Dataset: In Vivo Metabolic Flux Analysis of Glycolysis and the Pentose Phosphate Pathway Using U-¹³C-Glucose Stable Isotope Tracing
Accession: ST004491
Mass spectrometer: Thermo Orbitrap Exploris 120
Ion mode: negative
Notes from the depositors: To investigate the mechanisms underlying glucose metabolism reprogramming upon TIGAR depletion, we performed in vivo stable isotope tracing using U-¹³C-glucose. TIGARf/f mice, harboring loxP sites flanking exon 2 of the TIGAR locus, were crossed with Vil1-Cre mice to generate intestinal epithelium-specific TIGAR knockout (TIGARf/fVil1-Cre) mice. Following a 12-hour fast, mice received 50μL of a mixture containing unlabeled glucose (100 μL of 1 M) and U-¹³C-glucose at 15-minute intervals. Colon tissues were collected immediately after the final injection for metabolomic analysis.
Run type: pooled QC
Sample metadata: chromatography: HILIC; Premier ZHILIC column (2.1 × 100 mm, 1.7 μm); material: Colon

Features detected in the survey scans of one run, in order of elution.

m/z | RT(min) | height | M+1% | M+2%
134.047 | 7.44 | 2.5e5 | - | -
101.061 | 7.45 | 8.6e4 | - | -
116.072 | 7.46 | 4.9e4 | 7 | -
145.027 | 7.48 | 9.8e4 | - | -
94.981 | 7.48 | 8.1e4 | - | -
108.032 | 7.48 | 5.7e4 | 6 | -
112.999 | 7.48 | 5.1e4 | - | -
92.025 | 7.48 | 3.8e4 | - | -
82.954 | 7.48 | 1.3e5 | - | -
73.029 | 7.49 | 1.8e5 | - | -
85.004 | 7.49 | 1.3e5 | - | -
101.061 | 7.49 | 8.8e4 | - | -
119.017 | 7.49 | 8.0e4 | - | -
130.087 | 7.49 | 7.2e4 | - | -
116.072 | 7.49 | 5.3e4 | - | -
134.047 | 7.50 | 2.5e5 | - | -
136.892 | 7.50 | 1.4e5 | - | -
104.013 | 7.50 | 7.6e4 | - | -
111.020 | 7.50 | 6.8e4 | - | -
112.999 | 7.50 | 4.7e4 | - | -
96.009 | 7.50 | 3.5e4 | - | -
99.926 | 7.51 | 1.5e5 | - | -
112.986 | 7.51 | 9.1e4 | - | -
112.015 | 7.51 | 7.2e4 | 6 | -
98.025 | 7.51 | 5.4e4 | - | -
118.927 | 7.52 | 2.2e5 | - | -
121.016 | 7.52 | 1.4e5 | - | -
136.026 | 7.52 | 6.3e4 | 6 | -
73.029 | 7.53 | 1.9e5 | - | -
84.991 | 7.53 | 1.3e5 | - | -
112.999 | 7.53 | 4.9e4 | - | -
122.034 | 7.53 | 2.6e4 | - | -
135.895 | 7.54 | 5.5e4 | - | -
112.015 | 7.54 | 7.0e4 | - | -
99.926 | 7.55 | 1.5e5 | - | -
143.916 | 7.55 | 4.8e4 | - | -
78.959 | 7.56 | 1.1e5 | - | -
111.020 | 7.56 | 6.3e4 | - | -
108.032 | 7.56 | 4.7e4 | - | -
101.061 | 7.57 | 9.1e4 | - | -
87.003 | 7.57 | 5.1e4 | - | -
84.951 | 7.57 | 4.4e4 | - | -
145.027 | 7.57 | 1.1e5 | - | -
126.905 | 7.57 | 1.1e5 | - | -
130.087 | 7.57 | 7.7e4 | - | -
98.025 | 7.57 | 4.6e4 | - | -
85.029 | 7.57 | 3.6e4 | - | -
136.026 | 7.58 | 6.5e4 | - | -
90.010 | 7.58 | 3.6e4 | - | -
122.035 | 7.58 | 2.8e4 | - | -
78.959 | 7.59 | 1.1e5 | - | -
100.946 | 7.59 | 8.2e4 | - | -
135.895 | 7.59 | 5.5e4 | - | -
112.999 | 7.59 | 4.8e4 | - | -
82.954 | 7.60 | 1.3e5 | - | -
98.949 | 7.61 | 2.6e5 | - | -
141.017 | 7.62 | 3.2e5 | - | -
73.029 | 7.62 | 1.8e5 | - | -
136.892 | 7.62 | 1.5e5 | - | -
85.004 | 7.62 | 1.5e5 | - | -
126.905 | 7.62 | 9.9e4 | - | -
130.087 | 7.62 | 7.5e4 | - | -
134.047 | 7.63 | 2.5e5 | - | -
96.970 | 7.63 | 1.0e5 | - | -
135.895 | 7.63 | 5.8e4 | - | -
98.025 | 7.64 | 4.9e4 | - | -
120.020 | 7.64 | 4.4e4 | - | -
116.072 | 7.65 | 4.7e4 | - | -
116.932 | 7.67 | 1.2e5 | - | -
145.027 | 7.67 | 9.6e4 | - | -
119.017 | 7.67 | 8.5e4 | - | -
109.016 | 7.67 | 8.1e4 | - | -
104.013 | 7.67 | 7.5e4 | - | -
115.004 | 7.67 | 7.0e4 | - | -
79.018 | 7.67 | 4.0e4 | - | -
98.949 | 7.68 | 2.6e5 | - | -
99.926 | 7.68 | 1.5e5 | - | -
84.991 | 7.68 | 1.2e5 | - | -
135.895 | 7.68 | 5.4e4 | - | -
124.007 | 7.68 | 4.6e4 | - | -
112.999 | 7.69 | 4.8e4 | - | -
116.072 | 7.69 | 4.5e4 | - | -
145.027 | 7.70 | 9.7e4 | - | -
126.905 | 7.70 | 1.1e5 | - | -
101.061 | 7.70 | 8.8e4 | - | -
104.013 | 7.70 | 7.2e4 | - | -
112.015 | 7.70 | 7.1e4 | - | -
80.002 | 7.71 | 1.5e5 | - | -
118.016 | 7.71 | 1.0e5 | - | -
100.946 | 7.71 | 8.2e4 | - | -
111.020 | 7.71 | 6.5e4 | - | -
98.025 | 7.71 | 5.2e4 | - | -
108.032 | 7.72 | 4.4e4 | - | -
118.927 | 7.73 | 2.2e5 | - | -
121.016 | 7.73 | 1.4e5 | - | -
136.026 | 7.73 | 6.9e4 | - | -
98.949 | 7.73 | 2.5e5 | - | -
136.892 | 7.73 | 1.5e5 | - | -
96.970 | 7.73 | 8.9e4 | - | -
87.003 | 7.73 | 5.1e4 | - | -
84.951 | 7.73 | 4.5e4 | - | -
85.004 | 7.74 | 1.3e5 | - | -
116.072 | 7.74 | 4.6e4 | - | -
99.926 | 7.75 | 1.5e5 | - | -
134.047 | 7.76 | 2.3e5 | - | -
118.016 | 7.76 | 1.1e5 | - | -
100.946 | 7.76 | 8.6e4 | - | -
104.013 | 7.76 | 7.4e4 | - | -
101.061 | 7.77 | 9.8e4 | - | -
119.017 | 7.77 | 8.0e4 | - | -
118.919 | 7.77 | 4.2e4 | - | -
73.029 | 7.77 | 1.9e5 | - | -
122.035 | 7.77 | 2.8e4 | - | -
132.900 | 7.77 | 2.7e4 | - | -
84.951 | 7.79 | 4.4e4 | - | -
136.892 | 7.80 | 1.6e5 | - | -
78.959 | 7.80 | 1.1e5 | - | -
85.029 | 7.80 | 3.5e4 | - | -
111.020 | 7.80 | 6.3e4 | - | -
84.991 | 7.81 | 1.2e5 | - | -
136.026 | 7.81 | 6.8e4 | - | -
99.926 | 7.82 | 1.5e5 | - | -
96.970 | 7.82 | 8.4e4 | - | -
98.025 | 7.83 | 5.2e4 | - | -
118.927 | 7.83 | 2.2e5 | - | -
135.895 | 7.83 | 5.8e4 | - | -
108.032 | 7.83 | 4.9e4 | - | -
85.004 | 7.84 | 1.3e5 | - | -
84.951 | 7.84 | 4.3e4 | - | -
112.986 | 7.85 | 1.0e5 | - | -
116.072 | 7.85 | 4.3e4 | - | -
79.018 | 7.85 | 3.9e4 | - | -
106.028 | 7.85 | 3.1e4 | - | -
136.892 | 7.86 | 1.7e5 | - | -
115.004 | 7.86 | 6.1e4 | 5 | 7
124.007 | 7.86 | 5.0e4 | - | -
85.029 | 7.86 | 3.4e4 | - | -
73.029 | 7.87 | 1.9e5 | - | -
112.015 | 7.87 | 6.8e4 | - | -
114.949 | 7.87 | 2.8e4 | - | -
134.047 | 7.88 | 2.3e5 | - | -
87.003 | 7.88 | 5.5e4 | - | -
106.029 | 7.88 | 3.2e4 | - | -
84.991 | 7.89 | 1.1e5 | - | -
111.020 | 7.90 | 6.1e4 | - | -
118.927 | 7.90 | 2.2e5 | - | -
82.954 | 7.90 | 1.3e5 | - | -
87.003 | 7.90 | 5.3e4 | - | -
96.009 | 7.90 | 3.6e4 | - | -
132.900 | 7.90 | 3.2e4 | - | -
115.004 | 7.91 | 5.4e4 | - | -
84.951 | 7.91 | 4.9e4 | - | -
98.025 | 7.91 | 4.8e4 | - | -
116.072 | 7.91 | 4.4e4 | - | -
92.026 | 7.91 | 3.4e4 | - | -
145.027 | 7.92 | 1.1e5 | - | -
112.986 | 7.92 | 9.7e4 | - | -
98.949 | 7.93 | 2.5e5 | - | -
85.004 | 7.93 | 1.3e5 | - | -
82.954 | 7.93 | 1.3e5 | - | -
99.926 | 7.93 | 1.5e5 | - | -
84.991 | 7.93 | 1.2e5 | - | -
126.905 | 7.93 | 1.0e5 | - | -
79.018 | 7.93 | 3.8e4 | - | -
122.035 | 7.93 | 2.6e4 | - | -
73.029 | 7.94 | 1.9e5 | - | -
136.892 | 7.94 | 1.7e5 | - | -
121.016 | 7.94 | 1.4e5 | - | -
116.072 | 7.94 | 4.4e4 | - | -
78.959 | 7.95 | 1.2e5 | - | -
126.905 | 7.96 | 1.0e5 | - | -
112.999 | 7.96 | 5.4e4 | - | -
85.029 | 7.96 | 3.4e4 | - | -
116.923 | 7.96 | 5.9e4 | - | -
84.951 | 7.96 | 4.7e4 | - | -
73.029 | 7.97 | 1.9e5 | - | -
100.946 | 7.97 | 8.6e4 | - | -
119.017 | 7.97 | 8.1e4 | - | -
104.013 | 7.97 | 7.5e4 | - | -
114.949 | 7.97 | 2.9e4 | - | -
99.926 | 7.98 | 1.5e5 | - | -
108.032 | 7.98 | 5.0e4 | - | -
98.949 | 7.99 | 2.5e5 | - | -
84.991 | 7.99 | 1.2e5 | - | -
111.020 | 7.99 | 6.3e4 | - | -
71.014 | 7.99 | 2.9e4 | - | -
101.061 | 8.00 | 9.8e4 | - | -
112.015 | 8.00 | 7.0e4 | - | -
79.018 | 8.00 | 4.2e4 | - | -
80.002 | 8.02 | 1.5e5 | - | -
88.040 | 8.02 | 1.2e5 | - | -
96.970 | 8.02 | 7.0e4 | - | -
116.924 | 8.02 | 5.5e4 | - | -
136.892 | 8.03 | 1.9e5 | - | -
135.042 | 8.03 | 1.6e5 | - | -
133.014 | 8.03 | 1.2e5 | - | -
78.959 | 8.03 | 1.1e5 | - | -
126.905 | 8.03 | 9.7e4 | - | -
100.946 | 8.03 | 9.1e4 | - | -
136.026 | 8.03 | 6.7e4 | - | -
130.087 | 8.03 | 6.6e4 | - | -
87.003 | 8.03 | 5.6e4 | 5 | -
96.009 | 8.03 | 3.4e4 | - | -
122.035 | 8.03 | 2.8e4 | - | -
134.047 | 8.03 | 2.3e5 | - | -
118.016 | 8.03 | 1.1e5 | - | -
112.015 | 8.04 | 6.7e4 | - | -
116.923 | 8.04 | 5.3e4 | - | -
82.954 | 8.05 | 1.4e5 | - | -
112.015 | 8.06 | 7.1e4 | - | -
84.991 | 8.07 | 1.2e5 | - | -
121.016 | 8.08 | 1.4e5 | - | -
133.014 | 8.08 | 1.1e5 | - | -
119.017 | 8.08 | 8.6e4 | - | -
88.040 | 8.09 | 1.2e5 | - | -
78.959 | 8.09 | 1.0e5 | - | -
96.970 | 8.09 | 6.8e4 | - | -
73.029 | 8.09 | 1.9e5 | - | -
112.986 | 8.10 | 1.2e5 | - | -
135.895 | 8.10 | 7.0e4 | - | -
111.020 | 8.10 | 6.0e4 | - | -
112.015 | 8.11 | 7.0e4 | - | -
116.072 | 8.12 | 4.7e4 | - | -
98.025 | 8.12 | 5.0e4 | - | -
112.999 | 8.12 | 4.9e4 | - | -
90.010 | 8.12 | 3.3e4 | - | -
104.013 | 8.13 | 8.0e4 | - | -
116.923 | 8.13 | 5.8e4 | - | -
73.029 | 8.14 | 1.9e5 | - | -
117.021 | 8.14 | 9.9e4 | - | -
144.032 | 8.14 | 7.8e4 | - | -
130.087 | 8.14 | 6.2e4 | - | -
124.007 | 8.14 | 5.2e4 | - | -
84.951 | 8.14 | 4.2e4 | - | -
99.926 | 8.15 | 1.5e5 | - | -
94.981 | 8.15 | 7.1e4 | - | -
112.015 | 8.15 | 7.5e4 | - | -
134.011 | 8.15 | 4.9e4 | 5 | -
143.916 | 8.15 | 4.7e4 | - | -
79.018 | 8.15 | 4.3e4 | - | -
98.949 | 8.16 | 2.7e5 | - | -
111.020 | 8.16 | 6.0e4 | - | -
136.892 | 8.17 | 2.0e5 | - | -
101.061 | 8.17 | 1.0e5 | - | -
104.013 | 8.17 | 7.5e4 | - | -
74.025 | 8.17 | 6.2e4 | 3 | -
112.999 | 8.17 | 5.3e4 | - | -
84.951 | 8.17 | 4.7e4 | - | -
121.016 | 8.18 | 1.4e5 | - | -
135.895 | 8.18 | 7.4e4 | - | -
96.009 | 8.18 | 3.6e4 | - | -
136.892 | 8.19 | 1.9e5 | - | -
116.072 | 8.19 | 3.9e4 | 7 | -
126.905 | 8.20 | 1.1e5 | - | -
134.047 | 8.21 | 2.2e5 | - | -
85.029 | 8.21 | 4.0e4 | - | -
108.032 | 8.22 | 5.4e4 | - | -
104.013 | 8.22 | 7.8e4 | - | -
94.981 | 8.22 | 7.5e4 | - | -
111.020 | 8.22 | 6.2e4 | - | -
116.923 | 8.22 | 5.9e4 | - | -
118.927 | 8.24 | 2.4e5 | - | -
82.954 | 8.24 | 1.4e5 | - | -
85.004 | 8.24 | 1.4e5 | - | -
145.027 | 8.24 | 1.0e5 | - | -
98.949 | 8.25 | 2.8e5 | - | -
126.905 | 8.25 | 1.1e5 | - | -
112.015 | 8.25 | 7.2e4 | - | -
92.013 | 8.25 | 5.2e4 | - | -
136.892 | 8.25 | 1.9e5 | - | -
130.087 | 8.25 | 6.3e4 | - | -
90.010 | 8.25 | 3.4e4 | 8 | -
99.926 | 8.26 | 1.5e5 | - | -
87.003 | 8.26 | 6.1e4 | - | -
78.959 | 8.27 | 8.3e4 | - | -
134.047 | 8.28 | 2.2e5 | - | -
88.040 | 8.28 | 1.2e5 | - | -
118.016 | 8.28 | 1.0e5 | - | -
104.013 | 8.28 | 7.8e4 | - | -
98.025 | 8.28 | 5.4e4 | - | -
122.035 | 8.28 | 2.6e4 | - | -
84.991 | 8.28 | 1.3e5 | - | -
85.004 | 8.28 | 1.2e5 | - | -
145.027 | 8.28 | 1.1e5 | - | -
101.061 | 8.28 | 1.1e5 | - | -
92.026 | 8.28 | 3.1e4 | - | -
119.017 | 8.29 | 8.2e4 | - | -
124.007 | 8.29 | 5.2e4 | - | -
132.900 | 8.30 | 3.6e4 | - | -
118.927 | 8.31 | 2.4e5 | - | -
73.029 | 8.31 | 2.0e5 | - | -
104.013 | 8.31 | 7.9e4 | - | -
96.970 | 8.31 | 5.8e4 | - | -
112.015 | 8.32 | 7.4e4 | - | -
118.918 | 8.32 | 5.1e4 | - | -
116.072 | 8.32 | 4.2e4 | - | -
100.946 | 8.33 | 1.0e5 | - | -
135.895 | 8.33 | 8.6e4 | - | -
94.981 | 8.33 | 7.5e4 | - | -
120.020 | 8.33 | 4.2e4 | - | -
74.025 | 8.34 | 5.5e4 | - | -
134.011 | 8.34 | 5.0e4 | - | -
112.999 | 8.35 | 5.5e4 | - | -
84.951 | 8.36 | 6.2e4 | - | -
98.949 | 8.37 | 3.1e5 | - | -
134.047 | 8.37 | 2.1e5 | - | -
99.926 | 8.37 | 1.6e5 | - | -
144.032 | 8.37 | 8.5e4 | - | -
112.015 | 8.37 | 7.4e4 | - | -
116.072 | 8.37 | 3.6e4 | - | -
101.061 | 8.37 | 1.0e5 | - | -
119.017 | 8.37 | 8.6e4 | - | -
87.003 | 8.37 | 6.3e4 | - | -
85.004 | 8.38 | 1.4e5 | - | -
88.040 | 8.38 | 1.1e5 | - | -
126.905 | 8.39 | 1.1e5 | - | -
124.007 | 8.39 | 6.3e4 | - | -
134.011 | 8.39 | 5.0e4 | - | -
73.029 | 8.40 | 2.1e5 | - | -
121.016 | 8.40 | 1.4e5 | - | -
136.026 | 8.40 | 6.8e4 | - | -
122.035 | 8.40 | 2.6e4 | - | -
116.923 | 8.40 | 6.9e4 | - | -
112.999 | 8.40 | 5.1e4 | - | -
117.021 | 8.41 | 1.0e5 | - | -
130.087 | 8.41 | 5.7e4 | - | -
108.032 | 8.41 | 5.2e4 | 7 | -
135.042 | 8.42 | 1.6e5 | - | -
80.002 | 8.42 | 1.5e5 | - | -
126.905 | 8.42 | 1.1e5 | - | -
94.981 | 8.42 | 8.4e4 | - | -
104.013 | 8.42 | 8.2e4 | - | -
92.013 | 8.42 | 5.4e4 | 12 | -
120.020 | 8.42 | 4.1e4 | - | -
73.029 | 8.43 | 2.0e5 | - | -
100.946 | 8.43 | 1.1e5 | - | -
135.895 | 8.43 | 8.5e4 | 10 | -
106.029 | 8.43 | 3.4e4 | - | -
84.951 | 8.44 | 6.6e4 | - | -
101.061 | 8.44 | 1.1e5 | - | -
116.924 | 8.44 | 6.7e4 | - | -
122.035 | 8.44 | 3.1e4 | - | -
136.892 | 8.45 | 2.4e5 | - | -
88.040 | 8.45 | 1.1e5 | - | -
112.015 | 8.45 | 7.2e4 | - | -
118.918 | 8.45 | 6.4e4 | - | -
98.025 | 8.45 | 5.4e4 | - | -
82.954 | 8.46 | 2.1e5 | - | -
73.029 | 8.47 | 2.1e5 | - | -
96.009 | 8.47 | 3.8e4 | - | -
78.959 | 8.47 | 6.5e4 | - | -
74.025 | 8.47 | 4.7e4 | - | -
134.047 | 8.48 | 2.1e5 | - | -
118.016 | 8.48 | 1.2e5 | - | -
119.017 | 8.48 | 8.8e4 | - | -
151.040 | 8.48 | 4.6e4 | - | -
90.010 | 8.48 | 3.2e4 | - | -
122.035 | 8.48 | 2.6e4 | - | -
145.027 | 8.49 | 1.1e5 | - | -
136.892 | 8.50 | 2.5e5 | - | -
99.926 | 8.50 | 1.6e5 | - | -
101.061 | 8.50 | 1.0e5 | - | -
126.905 | 8.50 | 9.3e4 | - | -
87.003 | 8.50 | 6.6e4 | - | -
130.087 | 8.50 | 5.6e4 | - | -
134.011 | 8.50 | 5.3e4 | 6 | -
79.018 | 8.50 | 4.4e4 | - | -
120.035 | 8.50 | 2.7e4 | - | -
82.954 | 8.51 | 2.3e5 | - | -
114.949 | 8.51 | 3.8e4 | - | -
80.002 | 8.52 | 1.2e5 | - | -
118.927 | 8.53 | 2.5e5 | - | -
76.970 | 8.53 | 4.1e4 | - | -
145.027 | 8.53 | 1.0e5 | - | -
135.895 | 8.53 | 9.5e4 | - | -
119.017 | 8.53 | 9.2e4 | - | -
112.015 | 8.54 | 7.4e4 | - | -
111.020 | 8.54 | 5.4e4 | - | -
120.020 | 8.54 | 4.5e4 | - | -
122.035 | 8.54 | 2.6e4 | - | -
118.918 | 8.55 | 6.4e4 | - | -
108.032 | 8.55 | 5.4e4 | - | -
74.025 | 8.55 | 5.3e4 | - | -
104.013 | 8.56 | 8.1e4 | - | -
84.951 | 8.56 | 7.7e4 | - | -
96.970 | 8.57 | 4.1e4 | - | -
90.010 | 8.57 | 3.5e4 | - | -
134.047 | 8.58 | 2.1e5 | - | -
84.991 | 8.58 | 1.3e5 | - | -
109.016 | 8.58 | 9.6e4 | - | -
116.923 | 8.58 | 7.2e4 | 12 | -
112.999 | 8.58 | 5.0e4 | - | -
73.029 | 8.59 | 2.2e5 | - | -
87.003 | 8.59 | 6.7e4 | - | -
94.981 | 8.59 | 9.4e4 | - | -
116.923 | 8.59 | 6.4e4 | 13 | -
117.021 | 8.60 | 1.1e5 | - | -
98.025 | 8.60 | 5.7e4 | - | -
76.970 | 8.60 | 4.7e4 | - | -
121.016 | 8.61 | 1.5e5 | - | -
